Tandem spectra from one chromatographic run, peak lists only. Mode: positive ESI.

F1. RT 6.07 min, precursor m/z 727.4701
{"mz_array": [141.050, 186.086, 222.103, 259.115, 282.985, 298.201, 359.203, 402.855, 405.163, 425.508, 433.220, 479.248, 531.038, 541.783, 585.181, 641.346, 658.406, 727.463],
 "intensity_array": [8, 7, 11, 8, 9, 9, 8, 11, 7, 8, 7, 8, 9, 9, 8, 8, 8, 100]}

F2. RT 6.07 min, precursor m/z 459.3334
{"mz_array": [128.891, 130.889, 135.974, 141.931, 158.105, 170.092, 203.093, 243.002, 253.086, 253.168, 290.867, 313.812, 339.844, 361.958, 371.142, 394.323, 457.322, 459.327],
 "intensity_array": [9, 12, 14, 12, 10, 10, 9, 8, 8, 10, 9, 10, 8, 11, 8, 8, 8, 100]}

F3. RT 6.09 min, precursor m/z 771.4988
{"mz_array": [101.082, 117.070, 158.962, 173.048, 342.874, 371.180, 391.219, 491.231, 513.486, 565.811, 635.368, 685.351, 685.731, 686.420, 711.886, 768.540, 769.528, 771.488],
 "intensity_array": [6, 7, 8, 10, 7, 7, 7, 7, 8, 7, 6, 8, 6, 7, 6, 6, 7, 100]}

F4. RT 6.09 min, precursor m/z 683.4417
{"mz_array": [155.064, 173.067, 182.028, 199.088, 218.914, 239.124, 287.147, 304.135, 371.169, 375.179, 430.920, 435.228, 499.061, 565.110, 597.336, 600.563, 622.202, 683.434],
 "intensity_array": [7, 6, 7, 7, 6, 6, 8, 6, 7, 7, 8, 6, 7, 6, 13, 6, 6, 100]}

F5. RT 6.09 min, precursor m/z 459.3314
{"mz_array": [148.086, 158.093, 175.033, 223.976, 236.019, 248.729, 254.106, 255.966, 268.846, 269.136, 301.136, 302.876, 346.792, 365.135, 373.092, 396.322, 457.365, 459.327],
 "intensity_array": [28, 24, 19, 21, 24, 26, 20, 20, 20, 18, 20, 21, 17, 20, 20, 20, 18, 100]}

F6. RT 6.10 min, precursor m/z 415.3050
{"mz_array": [123.118, 141.008, 147.090, 150.091, 183.071, 183.136, 207.038, 229.105, 233.184, 240.171, 276.169, 284.920, 295.872, 311.285, 315.044, 371.138, 373.158, 409.055],
 "intensity_array": [72, 89, 70, 61, 93, 70, 89, 65, 70, 88, 54, 72, 74, 72, 93, 100, 67, 91]}

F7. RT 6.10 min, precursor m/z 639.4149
{"mz_array": [142.055, 216.922, 230.112, 243.123, 279.776, 301.119, 303.144, 315.181, 375.190, 419.193, 423.196, 434.253, 458.804, 575.362, 599.486, 636.432, 637.899, 639.411],
 "intensity_array": [13, 12, 18, 18, 13, 13, 14, 17, 19, 15, 13, 17, 13, 13, 20, 13, 14, 100]}

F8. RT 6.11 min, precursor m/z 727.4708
{"mz_array": [155.066, 199.092, 232.088, 271.138, 273.131, 276.970, 317.163, 329.908, 349.142, 371.161, 420.171, 471.455, 574.355, 577.776, 617.322, 627.077, 667.364, 723.333],
 "intensity_array": [79, 91, 82, 98, 74, 72, 91, 89, 74, 91, 82, 100, 75, 81, 81, 79, 88, 72]}

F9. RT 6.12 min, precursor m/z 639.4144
{"mz_array": [142.981, 155.054, 171.062, 180.072, 224.942, 259.106, 290.969, 301.138, 302.146, 303.145, 361.185, 362.197, 375.185, 391.188, 522.032, 553.300, 554.313, 639.408],
 "intensity_array": [5, 5, 5, 5, 6, 7, 4, 7, 6, 6, 15, 7, 5, 6, 5, 10, 8, 100]}

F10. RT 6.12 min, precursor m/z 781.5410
{"mz_array": [242.921, 301.156, 302.144, 330.367, 335.874, 345.910, 361.194, 380.099, 424.782, 452.889, 454.717, 477.103, 478.260, 524.928, 531.938, 681.766, 756.673, 769.368],
 "intensity_array": [96, 100, 84, 92, 84, 96, 84, 76, 84, 73, 90, 76, 78, 80, 88, 73, 82, 84]}

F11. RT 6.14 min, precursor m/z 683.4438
{"mz_array": [133.055, 155.067, 183.097, 184.103, 187.116, 243.117, 315.673, 331.167, 391.201, 405.149, 405.177, 406.165, 408.145, 413.700, 418.932, 549.166, 563.011, 597.323],
 "intensity_array": [71, 56, 58, 64, 52, 66, 63, 56, 58, 74, 74, 55, 58, 64, 100, 55, 53, 77]}

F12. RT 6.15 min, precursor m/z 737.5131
{"mz_array": [133.015, 226.956, 233.193, 295.078, 358.193, 372.139, 389.842, 398.119, 414.066, 436.928, 486.070, 486.373, 536.810, 566.133, 590.843, 595.385, 732.107, 735.476],
 "intensity_array": [80, 65, 85, 63, 63, 91, 63, 72, 72, 80, 85, 94, 80, 81, 74, 70, 72, 100]}

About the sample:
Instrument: maXis
Study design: A library of known pharmacologically active compounds was pooled by plate row and analysed by LC-MS/MS to build reference spectra for a spectral library. Each run holds a pool of compounds from one library stock plate, with no biological comparison.
Run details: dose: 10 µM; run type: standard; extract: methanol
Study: NIH Pharmacologically Active Library
